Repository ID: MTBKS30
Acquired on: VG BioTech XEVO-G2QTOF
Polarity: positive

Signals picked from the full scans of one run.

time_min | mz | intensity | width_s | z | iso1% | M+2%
0.77 | 614.897 | 7.2e2 | 1 | - | - | -
0.77 | 413.880 | 7.0e2 | 1 | - | - | -
0.77 | 337.970 | 4.7e2 | 3 | - | - | -
0.77 | 811.359 | 4.6e2 | 2 | - | - | -
0.77 | 925.836 | 4.4e2 | 3 | - | - | -
0.77 | 912.332 | 4.3e2 | 1 | - | - | -
0.77 | 70.978 | 4.2e2 | 1 | - | - | -
0.77 | 871.334 | 4.0e2 | 2 | - | - | -
0.77 | 868.849 | 1.0e3 | 3 | - | - | -
0.77 | 414.920 | 7.8e2 | 3 | - | - | -
0.77 | 113.009 | 7.0e2 | 3 | - | - | -
0.77 | 840.855 | 5.6e2 | 1 | - | - | -
0.77 | 583.393 | 4.7e2 | 3 | - | - | -
0.77 | 540.885 | 4.2e2 | 2 | - | - | -
0.77 | 755.365 | 3.9e2 | 2 | - | - | -
0.77 | 243.997 | 9.6e2 | 4 | - | - | -
0.77 | 272.944 | 6.9e2 | 3 | - | - | -
0.77 | 538.886 | 6.1e2 | 1 | - | - | -
0.77 | 425.958 | 4.6e2 | 3 | - | - | -
0.77 | 414.915 | 4.5e2 | 2 | - | - | -
0.77 | 242.951 | 4.5e2 | 3 | - | - | -
0.77 | 645.878 | 3.8e2 | 1 | - | - | -
0.77 | 157.015 | 8.2e2 | 3 | - | - | -
0.77 | 755.872 | 6.8e2 | 2 | - | - | -
0.77 | 725.873 | 6.5e2 | 3 | - | - | -
0.77 | 140.962 | 6.2e2 | 1 | - | - | -
0.77 | 83.038 | 4.6e2 | 2 | - | - | -
0.77 | 271.958 | 4.6e2 | 1 | - | - | -
0.77 | 1041.816 | 3.7e2 | 3 | - | - | -
0.77 | 263.932 | 3.7e2 | 2 | - | - | -
0.77 | 555.899 | 3.6e2 | 1 | - | - | -
0.77 | 158.011 | 6.3e2 | 4 | - | - | -
0.77 | 470.921 | 4.8e2 | 1 | - | - | -
0.77 | 855.337 | 4.4e2 | 1 | 1 | 83 | -
0.77 | 357.933 | 4.3e2 | 1 | - | - | -
0.78 | 453.899 | 8.8e2 | 1 | - | - | -
0.78 | 423.954 | 7.4e2 | 3 | - | - | -
0.78 | 469.912 | 7.0e2 | 1 | - | - | -
0.78 | 870.843 | 6.9e2 | 3 | - | - | -
0.78 | 699.877 | 5.9e2 | 1 | - | - | -
